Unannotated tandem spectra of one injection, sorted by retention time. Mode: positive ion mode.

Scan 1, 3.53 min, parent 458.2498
174.0752 | 8
184.0721 | 100
185.0700 | 7
195.0766 | 8
209.1092 | 10
219.0039 | 9
247.1505 | 10
264.9931 | 8
271.1488 | 9
274.0096 | 7
275.1042 | 9
282.0551 | 10
294.1012 | 8
295.0828 | 7
295.1978 | 8
297.0795 | 7
304.1447 | 12
308.0984 | 7
308.1754 | 7
313.2212 | 7
326.0702 | 10
327.9040 | 9
331.2058 | 7
341.1464 | 7
343.1022 | 9
348.0354 | 15
351.0738 | 8
366.8777 | 15
367.1335 | 8
375.1470 | 9
392.0347 | 7
397.9635 | 8
405.1523 | 7
412.1668 | 8
437.1048 | 9
454.9241 | 7

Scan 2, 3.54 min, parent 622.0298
232.0661 | 12
235.0934 | 11
243.0989 | 10
270.0707 | 9
288.1236 | 9
288.8844 | 10
290.9281 | 12
294.1903 | 11
317.8574 | 9
321.0543 | 10
323.1777 | 9
350.9970 | 9
352.1035 | 9
365.1503 | 11
368.1584 | 10
369.1225 | 9
377.0331 | 14
391.1684 | 12
412.7944 | 11
413.1861 | 14
416.8316 | 10
454.3293 | 11
455.9925 | 21
465.1833 | 10
472.1237 | 11
480.0460 | 10
493.0045 | 9
523.1283 | 10
524.0126 | 11
533.0440 | 14
539.9943 | 27
548.2289 | 10
571.2289 | 8
605.3553 | 11
620.2216 | 18
622.0269 | 100

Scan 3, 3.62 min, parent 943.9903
196.1371 | 26
289.0990 | 22
318.0014 | 21
366.1913 | 18
366.4344 | 19
370.1143 | 17
397.2743 | 18
445.1545 | 14
480.4825 | 23
541.1247 | 15
541.1930 | 14
545.3546 | 17
557.0212 | 15
591.2673 | 18
604.1583 | 15
609.3507 | 14
609.8690 | 17
623.2531 | 16
630.0626 | 19
664.1266 | 15
675.3276 | 15
676.4456 | 22
701.0897 | 20
717.7851 | 18
727.0402 | 17
760.1223 | 21
767.6545 | 14
775.0516 | 19
775.8383 | 15
791.9816 | 18
837.1681 | 14
849.2500 | 14
902.0084 | 30
904.3889 | 14
940.4382 | 20
943.9913 | 100

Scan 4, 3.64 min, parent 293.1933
187.1107 | 7
191.0642 | 6
193.1185 | 12
194.0838 | 21
195.0854 | 7
200.0709 | 6
202.1245 | 5
207.1320 | 6
212.0951 | 22
213.0990 | 7
213.1663 | 5
230.1057 | 100
231.1050 | 7
234.0935 | 5
234.1226 | 5
239.1094 | 9
242.2093 | 7
243.1065 | 4
243.1348 | 4
248.1163 | 42
249.1073 | 4
252.1083 | 6
257.1182 | 30
258.1246 | 6
259.0714 | 4
259.1191 | 4
265.1417 | 4
266.0820 | 6
268.0580 | 5
271.1066 | 4
274.1810 | 5
275.1397 | 12
277.1329 | 9
277.1918 | 5
283.1705 | 6
285.0945 | 4

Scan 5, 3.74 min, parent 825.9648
287.1629 | 10
306.1422 | 8
351.1350 | 8
355.2675 | 9
363.1047 | 8
429.2930 | 7
429.9783 | 11
432.1364 | 7
451.9006 | 8
453.2482 | 14
459.1565 | 7
460.1367 | 8
483.3128 | 8
487.2856 | 8
503.3449 | 9
507.8663 | 12
515.1591 | 13
521.6732 | 13
534.1862 | 12
555.2475 | 8
564.1499 | 7
577.1953 | 8
586.8099 | 7
609.3253 | 8
689.2510 | 10
691.2957 | 9
709.6492 | 8
747.8540 | 8
748.3657 | 9
757.1826 | 7
767.0779 | 9
778.4323 | 7
780.2657 | 9
822.0173 | 32
823.0205 | 12
825.9602 | 100

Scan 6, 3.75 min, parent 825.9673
219.1794 | 13
284.9937 | 9
302.0953 | 13
311.1356 | 11
317.8396 | 11
349.0902 | 10
359.1554 | 10
360.6961 | 12
380.0014 | 12
394.2265 | 10
405.2663 | 17
413.2519 | 9
415.2163 | 12
427.1497 | 9
437.3007 | 14
450.8149 | 9
458.2704 | 12
459.7650 | 12
472.3426 | 9
476.5494 | 9
482.6521 | 13
508.1245 | 9
508.6946 | 14
518.8476 | 10
550.1685 | 9
619.2156 | 11
637.2032 | 15
639.0107 | 10
640.1085 | 9
645.2101 | 9
668.0901 | 11
694.6392 | 10
696.2082 | 11
752.1149 | 10
823.0192 | 9
825.9685 | 100

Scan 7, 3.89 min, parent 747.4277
211.0754 | 7
212.1015 | 5
218.0423 | 5
265.1049 | 9
275.1863 | 7
281.1936 | 8
333.2143 | 7
346.0937 | 5
366.1616 | 9
388.2281 | 7
435.3162 | 7
442.9219 | 5
446.1323 | 8
446.8850 | 5
453.3098 | 5
460.3137 | 5
466.9572 | 6
473.2317 | 5
485.2593 | 7
507.1862 | 6
530.2897 | 5
533.4212 | 5
539.2612 | 5
541.1280 | 6
548.8842 | 5
561.2064 | 5
563.2617 | 5
581.2747 | 5
592.9951 | 5
596.1926 | 7
680.3213 | 6
681.1919 | 9
687.4081 | 10
688.3951 | 5
732.3967 | 5
747.4285 | 100

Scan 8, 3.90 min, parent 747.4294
217.0701 | 17
222.9612 | 12
231.0562 | 18
263.1809 | 12
283.0035 | 12
311.1166 | 14
321.1506 | 14
324.2060 | 18
351.1721 | 15
393.1605 | 14
398.2876 | 17
429.2227 | 19
433.3056 | 13
437.7069 | 15
445.0303 | 19
451.3233 | 19
452.1871 | 17
452.6709 | 12
495.0764 | 13
502.2220 | 17
509.1754 | 12
515.2952 | 13
523.1757 | 15
540.0466 | 18
545.3549 | 15
548.1948 | 13
555.1269 | 20
559.1647 | 18
564.1448 | 12
586.6768 | 13
604.3090 | 12
653.0806 | 12
687.3866 | 20
731.1421 | 17
745.3824 | 27
747.4267 | 100

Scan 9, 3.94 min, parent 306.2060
173.0619 | 6
214.1025 | 8
221.1588 | 8
223.0479 | 12
252.1054 | 13
261.0403 | 11
278.1004 | 8
288.0606 | 10
306.2040 | 100

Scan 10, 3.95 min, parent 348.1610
170.9445 | 10
171.0882 | 12
189.1308 | 14
192.9738 | 7
211.1534 | 10
225.1228 | 10
230.0496 | 9
231.0776 | 14
244.1059 | 8
247.2150 | 11
259.1431 | 9
261.1078 | 5
262.1206 | 100
263.0789 | 10
263.1372 | 27
265.0443 | 11
277.2160 | 9
283.1703 | 12
284.1138 | 12
285.1320 | 7
290.1325 | 12
291.1943 | 7
300.1472 | 11
331.2158 | 9
346.2380 | 10
348.1594 | 45

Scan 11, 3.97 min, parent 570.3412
157.9370 | 18
184.0715 | 100
197.0485 | 14
221.0331 | 14
265.0964 | 12
267.0058 | 11
279.0416 | 14
298.9718 | 14
303.0008 | 10
303.1229 | 13
309.1597 | 16
312.1879 | 15
335.1313 | 19
353.1262 | 17
354.2168 | 13
367.0564 | 18
384.0300 | 13
389.1958 | 10
390.6567 | 17
401.1708 | 9
408.9007 | 20
412.2316 | 16
413.1086 | 14
423.0244 | 11
426.0429 | 11
432.2773 | 13
437.0405 | 9
477.2323 | 10
487.3458 | 13
494.2137 | 14
507.2021 | 13
509.2476 | 12
509.9577 | 15
535.1395 | 11
552.3413 | 12
554.9623 | 11

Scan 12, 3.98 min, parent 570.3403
184.0729 | 100
207.1037 | 15
215.0903 | 17
215.1354 | 10
223.1488 | 14
225.0818 | 14
229.0668 | 10
230.1572 | 12
242.1039 | 16
250.0748 | 13
272.1192 | 10
299.0641 | 13
307.0277 | 15
313.2092 | 11
334.0953 | 10
338.0949 | 14
347.1311 | 12
357.1987 | 12
369.1412 | 19
380.1087 | 11
383.0863 | 12
391.1288 | 13
394.0686 | 10
415.2281 | 15
416.1700 | 21
429.1811 | 15
447.1082 | 11
455.0333 | 14
471.2768 | 19
477.4233 | 11
488.0764 | 13
536.3284 | 12
542.1069 | 14
545.9414 | 12
551.2436 | 20
567.3412 | 11

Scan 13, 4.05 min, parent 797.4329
213.0932 | 19
215.1521 | 20
230.1625 | 21
270.1518 | 18
276.1444 | 19
327.1947 | 23
335.0873 | 22
367.1449 | 24
389.1994 | 18
402.0122 | 22
417.2739 | 26
441.8989 | 18
447.2880 | 22
464.1153 | 18
465.3209 | 22
466.3090 | 33
483.3242 | 34
485.1196 | 23
512.5977 | 19
528.1916 | 20
532.3434 | 19
532.8250 | 18
541.2027 | 20
541.7300 | 19
547.3219 | 20
567.3715 | 25
585.3743 | 50
586.3792 | 35
603.3892 | 100
604.3830 | 29
611.2761 | 18
616.2625 | 20
621.3983 | 33
629.0637 | 21
630.1245 | 18
727.3891 | 23

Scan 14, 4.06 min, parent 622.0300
181.0224 | 13
186.1227 | 11
205.0423 | 11
245.0624 | 9
255.0990 | 10
268.0598 | 11
293.1800 | 10
299.0409 | 13
323.1837 | 11
331.0789 | 10
345.1435 | 13
350.1768 | 13
355.9180 | 13
365.1525 | 12
390.0424 | 11
396.1745 | 9
403.0826 | 9
431.1455 | 18
434.1127 | 12
442.9640 | 14
446.2298 | 9
446.4677 | 12
472.2482 | 10
481.2552 | 16
488.2403 | 9
495.1239 | 10
527.3222 | 9
540.0052 | 36
540.2669 | 9
541.0109 | 11
558.0219 | 12
578.2326 | 8
602.1129 | 9
607.3193 | 9
619.3782 | 12
622.0309 | 100

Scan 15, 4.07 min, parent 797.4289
253.1490 | 18
269.1541 | 16
300.2051 | 25
311.0099 | 19
324.1979 | 14
325.1799 | 29
331.3518 | 15
361.2402 | 19
379.2048 | 14
400.2698 | 20
417.2737 | 36
447.2821 | 26
465.3022 | 26
467.3250 | 15
483.3181 | 20
507.1782 | 14
511.1438 | 24
521.0311 | 27
547.2855 | 23
551.0877 | 17
585.3264 | 19
585.3803 | 58
588.1993 | 20
601.0123 | 18
603.3854 | 100
604.3777 | 25
605.4832 | 22
613.1726 | 15
620.3922 | 14
621.3820 | 15
621.4166 | 15
643.2864 | 19
676.9101 | 15
683.0872 | 16
736.2568 | 15
795.2930 | 16

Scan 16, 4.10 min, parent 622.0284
132.1773 | 15
217.1579 | 17
257.1350 | 15
268.0774 | 16
272.1671 | 17
278.0839 | 13
298.1071 | 11
317.1671 | 20
337.0755 | 17
347.1310 | 13
357.0626 | 16
383.2057 | 13
394.1973 | 19
401.0298 | 15
415.9757 | 13
417.1741 | 13
420.3408 | 21
420.4138 | 19
442.4984 | 20
447.2256 | 13
452.0484 | 16
452.1674 | 14
459.3027 | 13
472.1530 | 17
477.9869 | 11
539.9924 | 26
540.0220 | 16
541.2413 | 12
565.2091 | 12
575.2886 | 15
580.2560 | 12
583.2769 | 12
590.2318 | 13
604.2980 | 14
619.1255 | 12
622.0279 | 100

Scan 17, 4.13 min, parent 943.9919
213.1559 | 16
225.0939 | 16
272.1604 | 19
275.0631 | 13
280.1742 | 13
337.1735 | 14
361.2581 | 19
424.4840 | 14
428.1518 | 20
431.1481 | 20
432.0678 | 19
451.3186 | 16
460.3636 | 16
460.5181 | 19
474.1332 | 20
482.2700 | 17
498.4912 | 14
508.5063 | 14
541.5796 | 17
561.1501 | 13
584.0123 | 15
592.2287 | 15
592.3541 | 15
617.1245 | 15
622.4062 | 17
683.1111 | 19
695.2526 | 14
710.3379 | 13
742.1984 | 21
797.2924 | 16
857.8536 | 16
866.3477 | 17
896.2935 | 17
902.0085 | 19
911.5123 | 13
943.9886 | 100

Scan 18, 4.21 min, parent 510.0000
177.1601 | 48
189.0613 | 48
199.1462 | 80
213.1630 | 48
221.1242 | 65
237.1068 | 50
245.1113 | 48
249.1440 | 58
253.0496 | 46
271.1674 | 46
275.1683 | 49
277.1545 | 54
279.1255 | 50
284.9436 | 46
307.0255 | 55
309.1090 | 44
330.9703 | 51
339.0132 | 52
358.6767 | 49
363.2143 | 45
383.2349 | 50
398.2422 | 48
405.1472 | 58
424.4776 | 99
433.4893 | 56
433.9499 | 51
442.2595 | 51
442.4930 | 100
449.2474 | 50
453.2632 | 47
461.1496 | 45
463.2385 | 49
487.3534 | 59
502.3804 | 45
507.3007 | 67
508.3139 | 46

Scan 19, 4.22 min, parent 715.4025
166.0952 | 10
177.0777 | 9
188.1100 | 14
189.1257 | 9
189.1631 | 12
192.1472 | 9
271.0610 | 9
271.1270 | 9
288.1238 | 14
296.2094 | 10
343.1803 | 10
355.1719 | 10
370.9875 | 11
379.2093 | 12
395.1813 | 11
401.0411 | 14
414.1139 | 11
420.1151 | 9
427.0613 | 11
437.0063 | 9
438.3492 | 13
441.0787 | 10
449.0959 | 10
453.2988 | 10
473.2363 | 9
497.2349 | 10
501.5590 | 12
512.1852 | 10
550.8991 | 10
552.2408 | 9
552.6440 | 16
583.1196 | 13
589.1758 | 9
647.2148 | 9
648.5220 | 9
715.4042 | 100

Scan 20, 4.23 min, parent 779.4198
186.0975 | 20
190.1091 | 27
191.0695 | 16
198.1386 | 22
234.9929 | 24
259.0843 | 16
265.0903 | 15
271.1642 | 18
307.2449 | 19
345.2163 | 20
352.1637 | 14
360.0923 | 14
391.2525 | 14
405.2106 | 20
411.2450 | 16
423.3176 | 14
425.2380 | 16
429.2109 | 14
435.2690 | 19
450.3065 | 15
453.5111 | 24
470.2688 | 17
487.0834 | 14
488.1860 | 14
508.1079 | 18
508.7519 | 20
531.2536 | 16
573.1564 | 15
582.6329 | 15
604.8010 | 20
631.3585 | 16
642.5148 | 15
682.3188 | 14
694.0009 | 100
710.3718 | 14
777.2877 | 18

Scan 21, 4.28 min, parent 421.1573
167.0869 | 8
170.1118 | 13
197.0586 | 8
197.0925 | 31
198.0925 | 10
199.0804 | 8
215.0391 | 8
224.0715 | 10
225.0906 | 100
226.0912 | 21
232.1514 | 11
243.0990 | 17
251.1412 | 10
252.0502 | 9
256.0469 | 10
257.0701 | 9
269.0893 | 8
269.1113 | 8
270.0605 | 60
270.1459 | 11
282.0546 | 14
283.0204 | 9
285.9584 | 10
291.1357 | 10
297.0696 | 8
342.0844 | 9
343.1883 | 8
361.0979 | 8
367.0791 | 10
376.0997 | 16
377.1013 | 8
385.0980 | 9
385.2778 | 10
388.0928 | 9
416.9647 | 8
419.2542 | 9

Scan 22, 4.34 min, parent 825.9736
201.1602 | 6
207.0919 | 8
217.1944 | 7
227.1447 | 9
305.0624 | 8
312.0571 | 6
333.0793 | 6
336.2071 | 9
346.0143 | 6
390.4227 | 8
399.0630 | 6
420.1646 | 7
421.3171 | 7
434.3015 | 6
457.2788 | 7
465.3017 | 6
469.3323 | 14
475.2006 | 7
494.0844 | 8
508.2968 | 6
510.3400 | 7
511.2605 | 6
537.2067 | 7
538.5252 | 6
541.3057 | 8
589.3254 | 7
634.2740 | 6
650.1418 | 8
723.1706 | 6
728.6462 | 6
787.3041 | 6
822.0131 | 14
822.0603 | 7
823.0353 | 11
824.4550 | 8
825.9662 | 100

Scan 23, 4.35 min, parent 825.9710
211.1560 | 10
217.1196 | 11
225.0823 | 12
241.0701 | 10
254.1410 | 12
276.9710 | 12
283.1150 | 15
301.1795 | 12
316.0495 | 16
321.1854 | 9
333.1076 | 10
358.1777 | 11
366.6500 | 12
379.1621 | 15
399.3039 | 14
416.9998 | 11
425.1589 | 12
427.2009 | 15
451.3242 | 9
493.0460 | 10
508.0858 | 12
523.9209 | 9
536.1991 | 9
539.0298 | 20
540.1861 | 10
584.1909 | 10
586.6346 | 13
596.1557 | 9
599.1149 | 11
607.7692 | 9
656.1404 | 14
743.2783 | 12
790.2964 | 18
822.0048 | 28
823.0157 | 17
825.9709 | 100

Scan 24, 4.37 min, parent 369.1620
169.1110 | 5
182.1069 | 4
183.1177 | 6
189.1251 | 4
191.0703 | 4
207.0357 | 5
209.1258 | 5
214.1569 | 4
218.1537 | 32
218.1805 | 5
219.1065 | 4
219.1533 | 5
222.0623 | 8
224.0473 | 12
226.0821 | 6
242.0671 | 8
242.1138 | 6
249.0347 | 4
251.0016 | 6
252.0492 | 21
265.1086 | 5
267.0872 | 4
270.0565 | 100
271.0584 | 26
272.0657 | 8
277.0932 | 7
288.0455 | 4
288.0754 | 12
289.0590 | 7
294.0295 | 6
295.2036 | 6
304.9410 | 6
306.1376 | 4
332.1464 | 3
335.1490 | 4
369.1581 | 4

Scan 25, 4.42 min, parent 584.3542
184.0705 | 100
184.0989 | 27
211.0249 | 15
231.1339 | 19
235.0681 | 20
241.1179 | 15
241.1476 | 17
244.1093 | 24
252.0998 | 14
257.1055 | 15
277.0269 | 14
298.1769 | 16
301.1215 | 18
312.1236 | 21
315.1223 | 18
333.1442 | 16
333.1693 | 14
335.0215 | 23
342.1001 | 14
355.1815 | 14
393.1877 | 14
424.1912 | 14
432.3050 | 14
433.4754 | 18
449.2361 | 14
467.2246 | 18
474.1548 | 22
492.1281 | 16
493.2509 | 18
534.3182 | 22
535.3331 | 15
554.9633 | 16
563.4096 | 17
564.1313 | 16
567.3572 | 21
573.1837 | 14

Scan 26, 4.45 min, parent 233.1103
218.0956 | 41
233.1102 | 100

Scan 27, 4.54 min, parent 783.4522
187.1475 | 22
191.1030 | 22
207.1673 | 16
209.1267 | 17
213.1239 | 17
215.1801 | 22
225.1594 | 16
227.1424 | 20
232.9199 | 22
239.1427 | 16
239.1867 | 16
245.1524 | 74
261.1533 | 18
263.1659 | 31
264.1823 | 21
281.1878 | 24
283.1721 | 16
295.2062 | 25
297.1772 | 28
309.2221 | 21
321.2226 | 23
339.2266 | 26
385.2949 | 26
393.2748 | 55
403.2992 | 25
415.3021 | 18
421.2975 | 52
433.3054 | 34
439.3193 | 25
451.3197 | 100
469.3290 | 36
470.3429 | 20
593.2722 | 19
615.3539 | 18
645.3623 | 20
768.3470 | 16

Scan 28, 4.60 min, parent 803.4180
199.1451 | 12
221.1321 | 13
231.1394 | 17
234.1599 | 13
245.1495 | 15
257.1858 | 10
279.1667 | 10
283.1994 | 10
286.1313 | 11
292.2126 | 11
311.1476 | 16
317.2252 | 13
321.0915 | 12
373.0104 | 11
403.3021 | 11
411.2578 | 11
421.3051 | 13
425.3268 | 10
431.2938 | 28
437.2242 | 12
451.3125 | 12
460.2478 | 10
474.7063 | 10
520.2922 | 12
548.0737 | 13
569.1587 | 12
574.2064 | 11
579.6982 | 17
585.6102 | 14
622.1676 | 11
627.3938 | 50
627.7409 | 9
628.3970 | 23
682.7807 | 10
722.2035 | 18
803.4119 | 100

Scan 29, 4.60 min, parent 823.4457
185.0935 | 27
189.1242 | 25
201.1293 | 53
203.1841 | 52
215.1413 | 100
217.1563 | 62
221.1953 | 32
223.1454 | 37
239.1073 | 26
241.0228 | 33
247.1315 | 45
263.1638 | 40
265.1942 | 30
267.1862 | 26
268.0794 | 27
319.1027 | 33
336.0009 | 26
341.2020 | 41
387.2991 | 31
393.2758 | 44
403.2908 | 33
405.1918 | 28
421.3080 | 83
433.3075 | 86
434.3020 | 28
439.3070 | 78
449.3115 | 58
451.3171 | 38
452.3232 | 32
469.3317 | 61
480.2160 | 25
502.1066 | 28
586.2737 | 37
613.7337 | 28
719.3268 | 31
820.4089 | 33

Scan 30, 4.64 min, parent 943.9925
208.0763 | 22
233.1238 | 18
245.9563 | 17
270.1854 | 21
278.0269 | 21
284.0961 | 15
327.1300 | 15
371.2119 | 14
393.1889 | 18
395.4821 | 25
403.1687 | 16
433.4784 | 23
442.4932 | 26
446.1059 | 27
451.0429 | 14
480.5012 | 14
483.3154 | 14
495.1492 | 24
507.5278 | 20
519.2546 | 21
541.2162 | 14
574.2060 | 14
575.2020 | 19
587.6298 | 14
649.3651 | 14
657.1594 | 22
677.3028 | 16
683.6381 | 17
699.2599 | 16
720.8252 | 16
743.1845 | 16
817.8715 | 23
873.3274 | 16
885.4912 | 16
901.9848 | 18
943.9951 | 100

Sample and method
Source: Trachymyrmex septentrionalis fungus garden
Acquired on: maXis
Extract: dichloromethane/methanol
Material: fungus garden
Method: C18 reversed phase, ESI, maXis Q-TOF
Study: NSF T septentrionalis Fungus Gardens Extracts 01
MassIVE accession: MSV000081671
